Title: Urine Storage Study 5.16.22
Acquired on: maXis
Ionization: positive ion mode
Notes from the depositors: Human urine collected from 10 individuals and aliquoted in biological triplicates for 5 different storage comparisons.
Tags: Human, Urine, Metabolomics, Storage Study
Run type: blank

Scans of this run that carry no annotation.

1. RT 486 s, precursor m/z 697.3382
337.023 = 10, 393.085 = 14, 525.179 = 18, 526.182 = 6, 581.243 = 100, 582.246 = 31, 583.248 = 7, 637.307 = 84, 638.310 = 32, 639.310 = 6, 659.288 = 39, 660.293 = 11

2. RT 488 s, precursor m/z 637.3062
147.115 = 9, 239.044 = 5, 337.024 = 32, 338.029 = 4, 393.084 = 41, 394.093 = 8, 469.120 = 9, 525.180 = 44, 526.188 = 11, 581.243 = 100, 582.247 = 37, 583.248 = 4, 637.308 = 30

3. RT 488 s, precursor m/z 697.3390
184.073 = 6, 337.019 = 8, 393.087 = 18, 525.181 = 21, 526.186 = 6, 581.243 = 100, 582.248 = 28, 583.250 = 6, 637.305 = 60, 638.309 = 23, 639.318 = 4, 659.290 = 38, 660.292 = 8

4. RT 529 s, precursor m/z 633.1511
123.042 = 3, 179.066 = 3, 181.082 = 3, 223.066 = 4, 225.060 = 3, 227.036 = 3, 285.008 = 2, 287.004 = 3, 355.068 = 4, 356.066 = 3, 357.071 = 7, 358.072 = 3, 631.477 = 2, 633.149 = 100

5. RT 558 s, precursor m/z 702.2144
73.046 = 8, 123.039 = 6, 149.046 = 7, 167.053 = 15, 181.080 = 7, 184.073 = 12, 197.077 = 5, 223.061 = 37, 224.064 = 8, 225.044 = 15, 226.044 = 8, 239.093 = 9, 255.120 = 5, 267.001 = 12, 281.050 = 11, 285.007 = 28, 286.011 = 9, 287.013 = 5, 297.080 = 11, 299.061 = 50, 300.063 = 10, 301.058 = 8, 339.278 = 6, 341.015 = 17, 355.069 = 100, 356.068 = 37, 357.065 = 22, 359.028 = 50, 360.026 = 16, 361.022 = 5, 371.102 = 36, 372.100 = 9, 374.079 = 5, 429.088 = 20, 430.088 = 9, 446.116 = 5

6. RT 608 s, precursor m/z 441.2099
89.059 = 100, 121.064 = 58, 121.099 = 37, 123.040 = 68, 133.084 = 60, 177.088 = 57, 179.107 = 34, 181.081 = 33, 193.081 = 36, 197.077 = 56, 209.076 = 35, 225.070 = 33, 237.108 = 92, 239.145 = 42, 251.124 = 38, 281.104 = 43, 281.138 = 50, 439.233 = 36

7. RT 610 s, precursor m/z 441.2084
89.058 = 54, 123.041 = 100, 124.047 = 29, 133.084 = 55, 137.055 = 33, 139.074 = 30, 165.089 = 31, 177.104 = 31, 179.067 = 42, 181.082 = 73, 185.076 = 31, 197.076 = 47, 209.075 = 33, 211.101 = 43, 223.094 = 51, 237.109 = 86, 267.107 = 28, 311.147 = 30, 315.182 = 45, 323.148 = 35, 439.198 = 54

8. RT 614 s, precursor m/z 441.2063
89.057 = 62, 121.061 = 93, 123.040 = 100, 133.087 = 35, 138.060 = 45, 181.078 = 42, 193.080 = 57, 195.097 = 36, 197.084 = 83, 209.078 = 74, 233.187 = 41, 235.126 = 36, 237.111 = 71, 239.151 = 58, 251.125 = 38, 315.182 = 54, 439.229 = 46

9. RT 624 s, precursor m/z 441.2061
89.060 = 41, 121.064 = 100, 123.040 = 39, 123.079 = 49, 133.084 = 88, 149.091 = 36, 177.092 = 62, 179.065 = 65, 181.080 = 38, 191.064 = 38, 193.085 = 34, 195.100 = 46, 197.077 = 54, 223.093 = 43, 233.187 = 40, 235.128 = 36, 237.108 = 43, 267.116 = 34, 295.149 = 34, 311.141 = 47

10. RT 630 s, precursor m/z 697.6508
123.040 = 6, 181.083 = 7, 211.094 = 6, 223.092 = 6, 339.140 = 5, 379.176 = 6, 694.482 = 6, 697.649 = 100

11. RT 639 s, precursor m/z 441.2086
121.064 = 35, 123.040 = 100, 133.084 = 32, 165.090 = 27, 177.084 = 28, 181.080 = 42, 195.096 = 28, 235.131 = 25, 237.115 = 34, 239.147 = 23, 251.127 = 25, 255.117 = 35, 271.119 = 24, 311.143 = 24, 315.184 = 24

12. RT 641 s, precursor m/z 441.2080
89.058 = 57, 109.065 = 50, 114.062 = 39, 121.059 = 62, 123.040 = 100, 133.084 = 67, 134.088 = 39, 137.059 = 38, 139.076 = 39, 179.105 = 39, 181.086 = 100, 195.097 = 45, 197.078 = 64, 209.076 = 54, 221.113 = 55, 233.186 = 44, 237.110 = 48, 239.154 = 45, 251.125 = 55, 255.120 = 66, 265.106 = 42, 315.184 = 41, 367.210 = 50, 439.218 = 38

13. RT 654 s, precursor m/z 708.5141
439.204 = 12, 495.265 = 76, 496.272 = 23, 551.330 = 90, 552.332 = 34, 553.336 = 6, 607.392 = 100, 608.396 = 44, 609.400 = 12, 663.456 = 100, 664.461 = 42, 665.466 = 10, 708.511 = 32

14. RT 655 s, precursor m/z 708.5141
439.203 = 15, 495.266 = 89, 496.271 = 28, 497.267 = 5, 551.328 = 96, 552.333 = 35, 553.333 = 8, 607.392 = 100, 608.396 = 39, 609.396 = 9, 663.455 = 86, 664.460 = 39, 665.462 = 8, 708.515 = 20

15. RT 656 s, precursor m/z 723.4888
495.267 = 20, 496.267 = 6, 551.330 = 21, 552.332 = 8, 607.393 = 21, 608.393 = 8, 663.454 = 15, 664.458 = 6, 685.437 = 100, 686.442 = 30

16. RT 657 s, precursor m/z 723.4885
495.267 = 19, 551.330 = 22, 552.330 = 7, 607.391 = 15, 608.395 = 6, 663.458 = 9, 664.458 = 5, 685.436 = 100, 686.441 = 34, 687.451 = 6

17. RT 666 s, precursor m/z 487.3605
123.041 = 11, 137.055 = 8, 179.068 = 5, 209.076 = 7, 223.092 = 8, 239.094 = 6, 487.361 = 100

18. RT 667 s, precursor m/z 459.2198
123.041 = 8, 137.056 = 11, 139.070 = 5, 181.084 = 6, 195.096 = 9, 211.095 = 5, 237.110 = 5, 255.121 = 10, 267.119 = 6, 457.267 = 5, 457.352 = 100

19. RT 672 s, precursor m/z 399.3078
89.060 = 9, 109.101 = 6, 121.064 = 10, 123.040 = 11, 133.085 = 8, 165.089 = 5, 183.056 = 6, 193.086 = 7, 209.077 = 6, 211.098 = 9, 223.092 = 7, 233.193 = 7, 267.118 = 11, 271.151 = 6, 323.144 = 6, 397.223 = 6, 399.309 = 100

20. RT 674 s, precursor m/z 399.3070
121.064 = 20, 123.041 = 11, 177.090 = 6, 197.076 = 8, 209.077 = 7, 211.094 = 6, 225.109 = 6, 237.108 = 6, 277.218 = 6, 397.191 = 6, 399.308 = 100

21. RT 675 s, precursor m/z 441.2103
89.059 = 52, 121.060 = 48, 123.039 = 82, 163.072 = 43, 169.046 = 46, 177.115 = 53, 179.070 = 60, 181.078 = 41, 193.082 = 59, 195.097 = 73, 237.113 = 100, 238.113 = 41, 251.084 = 41, 251.130 = 41, 253.110 = 53, 253.143 = 39, 255.117 = 40, 295.145 = 53, 307.154 = 43, 311.143 = 50, 439.229 = 39

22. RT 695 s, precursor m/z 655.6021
123.042 = 3, 133.085 = 3, 181.086 = 3, 193.086 = 5, 237.104 = 4, 325.157 = 3, 653.587 = 3, 655.600 = 100

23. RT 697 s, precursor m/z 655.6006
89.058 = 5, 195.095 = 7, 225.074 = 6, 277.137 = 6, 655.601 = 100

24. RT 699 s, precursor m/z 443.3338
95.044 = 3, 121.062 = 6, 123.040 = 4, 179.064 = 5, 181.083 = 4, 183.057 = 4, 197.080 = 5, 211.092 = 4, 237.107 = 6, 255.115 = 7, 283.118 = 4, 315.178 = 4, 441.257 = 3, 441.295 = 3, 441.338 = 3, 443.335 = 100

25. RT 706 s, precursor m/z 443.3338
121.061 = 7, 123.040 = 11, 137.054 = 5, 165.091 = 9, 197.080 = 7, 209.081 = 6, 223.095 = 6, 237.112 = 7, 441.207 = 6, 443.335 = 100

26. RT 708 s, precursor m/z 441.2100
89.058 = 47, 123.040 = 100, 137.055 = 75, 177.084 = 37, 193.079 = 38, 197.076 = 58, 223.098 = 45, 237.111 = 45, 251.125 = 49, 253.105 = 32, 255.120 = 34, 295.143 = 38, 315.183 = 37, 441.205 = 63

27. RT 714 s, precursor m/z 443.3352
121.062 = 9, 123.041 = 8, 133.083 = 4, 181.084 = 9, 209.120 = 4, 223.092 = 4, 237.107 = 5, 315.180 = 4, 443.336 = 100

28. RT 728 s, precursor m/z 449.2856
107.968 = 5, 174.903 = 5, 184.886 = 5, 205.084 = 4, 337.157 = 8, 449.288 = 100
